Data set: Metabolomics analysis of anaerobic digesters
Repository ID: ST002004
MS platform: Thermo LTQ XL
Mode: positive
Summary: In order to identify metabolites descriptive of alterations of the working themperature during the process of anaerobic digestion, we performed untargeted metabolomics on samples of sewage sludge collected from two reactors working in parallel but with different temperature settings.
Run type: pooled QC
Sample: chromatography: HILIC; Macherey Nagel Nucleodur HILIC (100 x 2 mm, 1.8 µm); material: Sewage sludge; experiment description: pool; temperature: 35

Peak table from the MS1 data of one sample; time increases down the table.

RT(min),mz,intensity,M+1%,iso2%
16.80,358.012,9.7e3,-,-
16.80,158.000,8.1e3,-,-
16.81,61.047,1.5e4,-,-
16.81,139.990,1.1e4,-,-
16.81,261.047,9.0e3,-,-
16.82,204.141,1.2e4,-,-
16.82,81.520,1.1e4,-,-
16.84,279.159,2.5e4,-,-
16.84,117.113,2.2e4,-,-
16.84,159.999,1.3e4,-,-
16.84,155.154,1.2e4,-,-
16.84,208.990,1.2e4,-,-
16.84,199.001,1.0e4,-,-
16.84,59.053,8.3e3,-,-
16.84,378.322,8.3e3,-,-
16.85,167.964,1.2e4,-,-
16.87,243.287,1.2e4,-,-
16.87,307.488,1.1e4,-,-
16.88,302.305,1.0e4,-,-
16.90,98.975,2.4e4,-,-
16.90,105.042,1.9e4,-,-
16.90,124.087,9.7e3,-,-
16.90,165.116,8.6e3,-,-
16.90,193.143,8.3e3,-,-
16.91,74.096,1.3e5,-,-
16.91,150.094,9.4e3,-,-
16.91,241.528,8.7e3,-,-
16.93,288.118,1.2e4,-,-
16.93,163.132,8.5e3,-,-
16.94,81.987,4.9e4,-,-
16.94,60.057,1.2e4,-,-
16.94,83.060,1.2e4,-,-
16.97,61.047,1.4e4,-,-
16.97,197.955,1.0e4,-,-
16.97,305.156,8.7e3,-,-
16.99,277.478,1.1e4,-,-
16.99,158.981,8.7e3,-,-
17.00,200.019,2.5e4,-,-
17.00,286.119,2.0e4,-,-
17.02,302.305,8.1e3,-,-
17.03,164.107,5.4e4,-,-
17.03,158.986,1.5e4,-,-
17.03,96.921,1.3e4,-,-
17.03,183.047,1.3e4,-,-
17.03,286.106,1.1e4,-,-
17.03,109.076,9.4e3,-,-
17.05,204.994,2.5e4,-,-
17.05,191.022,1.0e4,-,-
17.05,80.993,9.4e3,-,-
17.05,172.152,8.7e3,-,-
17.05,164.080,8.7e3,-,-
17.05,524.305,8.6e3,-,-
17.06,261.130,9.4e3,-,-
17.06,358.367,8.5e3,-,-
17.08,202.019,1.2e4,-,-
17.09,165.965,1.7e4,-,-
17.09,391.284,1.3e4,-,-
17.09,268.103,1.2e4,-,-
17.09,356.472,1.2e4,-,-
17.09,243.287,1.1e4,-,-
17.12,419.278,2.0e4,-,-
17.12,105.042,1.7e4,-,-
17.12,480.279,1.6e4,-,-
17.12,325.072,1.6e4,-,-
17.12,256.947,1.6e4,-,-
17.12,151.096,1.4e4,-,-
17.12,181.979,9.8e3,-,-
17.12,217.104,8.8e3,-,-
17.14,165.109,1.8e5,7,-
17.14,98.975,1.4e4,-,-
17.14,79.990,1.1e4,-,-
17.14,218.974,9.7e3,-,-
17.14,197.955,8.8e3,-,-
17.15,200.027,2.7e4,-,-
17.15,200.018,1.7e4,-,-
17.15,164.101,1.1e4,-,-
17.15,474.974,9.8e3,-,-
17.15,83.060,8.0e3,-,-
17.18,158.996,1.8e5,-,-
17.18,118.086,2.5e4,-,-
17.20,218.033,2.2e5,-,-
17.20,158.012,1.2e5,-,-
17.20,611.354,1.5e4,-,-
17.20,193.143,8.2e3,-,-
17.21,200.042,1.3e4,-,-
17.21,172.152,9.9e3,-,-
17.21,200.031,9.5e3,-,-
17.23,306.263,1.2e4,-,-
17.24,326.067,1.6e4,-,-
17.24,114.892,1.1e4,-,-
17.26,158.985,1.5e4,-,-
17.26,286.108,1.1e4,-,-
17.27,139.990,9.6e3,-,-
17.27,185.021,8.9e3,-,-
17.29,117.113,1.7e4,-,-
17.29,183.061,9.8e3,-,-
17.29,150.094,9.4e3,-,-
17.29,301.984,8.9e3,-,-
17.29,261.131,7.9e3,-,-
17.30,158.996,2.1e5,-,-
